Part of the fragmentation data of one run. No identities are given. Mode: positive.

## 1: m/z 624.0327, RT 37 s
393.9681	4
455.9860	4
477.9869	7
540.0053	15
558.0145	5
622.0291	100

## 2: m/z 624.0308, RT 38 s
393.9696	4
455.9869	4
475.9924	4
477.9871	7
540.0055	15
558.0151	6
622.0291	100

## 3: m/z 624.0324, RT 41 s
393.9691	5
455.9866	4
475.9920	4
477.9876	6
540.0042	16
558.0146	6
622.0280	100

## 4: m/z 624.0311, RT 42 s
393.9698	4
477.9879	6
540.0052	15
558.0148	5
622.0285	100

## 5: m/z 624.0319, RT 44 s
393.9701	4
477.9894	5
540.0051	15
558.0157	4
622.0291	100

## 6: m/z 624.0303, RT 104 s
393.9700	5
475.9926	5
477.9883	5
540.0042	18
558.0157	5
622.0292	100

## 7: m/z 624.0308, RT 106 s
393.9689	4
475.9908	5
477.9874	6
540.0048	15
558.0137	4
622.0293	100

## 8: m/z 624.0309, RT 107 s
393.9689	5
475.9939	5
477.9879	7
540.0054	16
558.0138	6
622.0292	100

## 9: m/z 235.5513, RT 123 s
117.0333	6
135.0431	18
143.0202	6
145.0288	13
151.0050	5
152.9846	7
163.0397	100
164.0414	8
167.0010	11
170.9950	7
185.0159	6
213.0057	31
218.9931	6
231.0160	32

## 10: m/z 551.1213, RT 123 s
145.0283	9
163.0386	100
164.0411	15
213.0051	6
231.0160	6
237.0054	5
255.0208	4
273.0242	4
361.0442	4
374.0729	5
393.0482	10
405.0703	5
411.0600	19
429.0677	21

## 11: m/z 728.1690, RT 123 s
163.0388	46
164.0419	6
215.0509	6
359.0709	5
374.0765	4
377.0833	100
378.0871	11
411.0584	4

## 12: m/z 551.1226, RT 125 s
135.0440	10
145.0286	8
163.0386	100
164.0429	11
213.0061	5
231.0134	6
323.0439	5
375.0344	8
377.0770	5
387.0575	6
393.0459	12
405.0696	6
411.0580	11
429.0712	8
430.0694	5

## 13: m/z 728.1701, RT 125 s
163.0383	49
164.0419	5
215.0509	5
359.0708	5
377.0836	100
378.0847	12
411.0603	5
429.0689	5
585.1133	5

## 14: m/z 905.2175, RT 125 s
145.0266	6
163.0389	100
164.0422	9
359.0628	6
374.0746	13
387.0550	4
393.0445	6
411.0534	9
429.0690	8
585.1090	17
586.1133	6
747.1408	8

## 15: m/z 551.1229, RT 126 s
135.0439	5
145.0274	8
163.0387	100
164.0410	10
194.9962	4
213.0066	8
255.0113	6
341.0511	4
361.0432	6
375.0342	7
387.0560	7
393.0466	14
405.0666	4
411.0567	19
412.0706	6
429.0695	10

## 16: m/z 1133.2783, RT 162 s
171.0661	5
185.0077	5
219.0159	14
303.0492	100
304.0508	16
333.0522	6
347.0672	6
419.0296	5
463.1410	6
479.1068	6
611.1650	5
631.0983	5
649.1049	13
765.1915	9
781.1479	24
782.1473	7

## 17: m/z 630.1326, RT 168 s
143.0014	11
158.9958	9
185.0132	12
201.0078	15
219.0190	9
245.0305	10
261.0308	6
287.0444	10
303.0493	100
304.0516	26
324.0198	11
325.0325	8
331.0991	63
332.1040	8
334.0634	13
340.9922	15
347.0632	8
359.0044	18
365.0712	7
377.0166	31
378.0171	9
395.0254	12
401.0156	11
415.0289	6
419.0280	13
445.0399	6
485.0335	6
503.0469	18

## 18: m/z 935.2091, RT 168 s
129.0558	11
143.0012	5
158.9973	6
182.9925	5
185.0130	7
201.0063	9
219.0176	8
245.0321	4
287.0457	8
303.0497	100
304.0495	20
317.0598	6
325.0535	8
334.0618	18
340.9962	6
347.0624	7
359.0020	9
377.0146	15
395.0222	14
401.0128	5
419.0298	15
420.0274	5
476.5778	6
485.0351	5
503.0463	9
631.0927	18
649.1055	22
661.0485	5

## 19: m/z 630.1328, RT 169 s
129.0517	6
158.9952	13
161.0122	7
182.9962	8
185.0100	10
201.0067	19
219.0177	20
245.0362	6
270.0352	5
287.0450	6
303.0487	100
304.0515	17
305.0586	9
324.0235	6
325.0283	9
331.0986	51
334.0602	14
340.9948	15
347.0638	8
359.0027	12
377.0171	18
395.0264	12
401.0197	6
419.0290	19
485.0360	6
487.0795	14
503.0440	17
509.0129	7

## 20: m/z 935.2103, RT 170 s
129.0527	5
143.0023	7
158.9954	8
182.9945	5
201.0059	12
219.0169	9
287.0477	6
303.0484	100
304.0492	20
316.0456	5
334.0619	10
340.9934	7
347.0602	6
365.0781	5
377.0185	12
378.0157	10
395.0280	12
419.0280	7
420.0267	7
476.0727	11
485.0443	9
503.0443	11
521.0494	5
631.0880	11
632.0987	7
649.1072	22
650.1088	6

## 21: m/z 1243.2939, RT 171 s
129.0546	5
185.0065	4
303.0499	16
304.0493	7
331.0984	17
332.1007	5
334.0615	4
629.0490	9
631.0924	5
633.1417	100
634.1429	32
635.1471	8
649.0981	9

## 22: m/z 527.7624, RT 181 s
97.0290	6
112.0758	14
115.0389	11
124.1114	5
127.0399	5
133.0477	11
145.0489	26
163.0598	22
164.0638	5
223.0586	7
255.2096	13
273.2200	11
289.0909	5
295.0996	12
414.3362	100
415.3364	29
416.3435	8
432.3453	30
433.3449	12
435.2696	6
436.2704	5
527.7616	8

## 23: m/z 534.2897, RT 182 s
112.0756	5
145.0497	5
161.1316	5
255.2104	4
414.3356	11
432.3448	4
457.2047	41
457.7055	16
527.7631	100
528.2641	45
528.7647	13

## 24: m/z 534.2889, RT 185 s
112.0746	7
127.0354	6
145.0472	8
149.0966	7
159.1159	4
161.1325	18
163.0376	4
255.2116	6
289.0674	6
293.1859	4
414.3344	11
432.3452	15
456.1970	5
457.2047	72
457.7051	17
513.2502	4
526.7572	5
527.2620	10
527.7618	100
528.2625	35

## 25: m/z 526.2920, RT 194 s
115.0397	15
127.0407	13
145.0481	51
147.1191	14
161.1320	27
163.0596	20
241.0722	11
255.2080	34
273.2194	14
416.3517	100
417.3556	34
456.2055	13
457.2041	65
457.7038	43
519.7655	49
520.2593	38
520.7659	25

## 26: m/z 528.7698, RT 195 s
97.0288	4
134.0972	3
136.1111	4
145.0493	7
161.1317	7
255.2072	5
273.2154	4
416.3440	8
417.3607	6
432.3434	3
457.2016	24
457.7007	6
519.7615	7
520.2622	7
520.7589	9
523.7465	4
528.7707	100

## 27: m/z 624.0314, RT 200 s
477.9882	6
540.0045	12
558.0146	5
622.0290	100

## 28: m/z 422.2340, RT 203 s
97.0308	6
106.0290	19
109.0280	10
115.0387	5
124.0393	41
125.0422	7
127.0394	6
145.0505	5
250.0712	16
268.0815	35
269.0840	9
340.2045	5
341.2082	85
341.7100	44
342.2098	9
342.7099	8
396.3269	7
414.3354	100
415.3383	34
416.3385	6

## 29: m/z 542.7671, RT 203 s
97.0296	5
127.0380	7
145.0487	18
149.0935	6
157.1012	7
253.1938	10
412.3147	9
414.3356	14
415.3396	5
471.7037	5
472.3368	9
533.7579	8
534.2603	13
534.7489	7
542.7679	100

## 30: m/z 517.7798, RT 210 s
97.0290	5
115.0393	6
127.0395	6
133.0493	5
145.0493	19
163.0602	12
255.2105	11
416.3521	100
417.3549	28
418.3572	4

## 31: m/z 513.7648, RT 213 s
97.0277	4
115.0398	6
126.1287	4
127.0377	7
133.0485	9
145.0483	17
147.1182	4
151.1126	4
161.1298	8
163.0608	10
223.0609	5
255.2091	14
259.0761	6
273.2243	4
295.1046	7
414.3342	6
415.3350	4
416.3508	89
417.3565	17
442.2002	10
442.7011	7
504.7636	21
505.2547	14
513.7651	100

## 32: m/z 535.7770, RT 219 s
145.0495	5
163.0594	4
255.2090	5
430.3683	10
455.2595	3
457.2046	9
460.7568	4
526.7733	13
527.2709	10
527.7715	5
528.2737	5
535.7778	100

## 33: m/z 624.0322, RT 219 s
477.9874	7
540.0051	13
558.0143	5
622.0280	100

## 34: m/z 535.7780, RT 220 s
145.0489	5
163.0611	5
367.1945	6
430.3691	7
457.2015	13
526.7679	5
527.2683	7
535.7762	100

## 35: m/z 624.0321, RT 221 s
477.9884	6
540.0052	18
558.0159	4
622.0286	100

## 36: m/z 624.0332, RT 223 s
477.9866	6
540.0048	12
558.0156	5
622.0290	100

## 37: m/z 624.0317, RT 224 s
475.9926	4
477.9889	7
540.0043	16
558.0159	5
622.0289	100

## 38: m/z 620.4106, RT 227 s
248.9782	6
267.9405	6
269.9403	8
289.9452	8
290.9280	7
309.9507	6
311.9420	6
329.9588	7
331.9538	13
333.9462	6
351.9600	6
353.9551	9
373.9644	5
391.9741	5
393.9696	29
395.9659	7
413.9745	21
414.9624	6
415.9728	13
455.9857	31
457.9841	5
475.9930	21
477.9879	38
540.0056	100
541.0084	15
558.0155	29
559.0142	5
620.4157	7

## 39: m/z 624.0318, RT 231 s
393.9694	5
455.9838	4
475.9923	5
477.9884	6
540.0054	15
558.0154	6
622.0292	100

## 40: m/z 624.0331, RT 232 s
393.9691	4
475.9922	5
477.9868	7
540.0059	13
558.0152	5
622.0286	100

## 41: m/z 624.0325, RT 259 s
477.9883	7
540.0054	15
558.0149	6
622.0289	100

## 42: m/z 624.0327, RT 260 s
393.9693	5
475.9918	4
477.9877	6
540.0055	13
558.0140	5
622.0286	100

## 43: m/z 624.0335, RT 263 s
393.9691	5
477.9871	6
540.0048	13
558.0142	5
622.0286	100

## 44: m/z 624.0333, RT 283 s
393.9701	4
455.9853	4
475.9924	5
477.9882	5
540.0048	14
558.0128	5
622.0285	100

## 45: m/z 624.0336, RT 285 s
477.9892	6
540.0054	13
558.0158	4
622.0287	100

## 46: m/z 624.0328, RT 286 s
477.9876	4
540.0048	14
558.0152	4
622.0287	100

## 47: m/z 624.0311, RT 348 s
455.9847	5
477.9893	6
540.0052	12
558.0153	5
622.0291	100

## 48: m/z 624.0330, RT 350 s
477.9891	5
540.0049	14
558.0142	4
622.0291	100

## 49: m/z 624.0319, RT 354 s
393.9709	4
540.0050	14
622.0286	100

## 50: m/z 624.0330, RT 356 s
475.9917	4
477.9899	6
540.0038	19
558.0153	6
622.0283	100
624.0320	4

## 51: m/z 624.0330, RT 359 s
475.9929	4
477.9859	6
540.0051	12
558.0149	4
622.0293	100

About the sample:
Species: Solanum lycopersicum
Acquired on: maXis
Run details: method: maXis QTOF, C18, positive mode; material: petiole
Title: 3D Nightshade MaXis
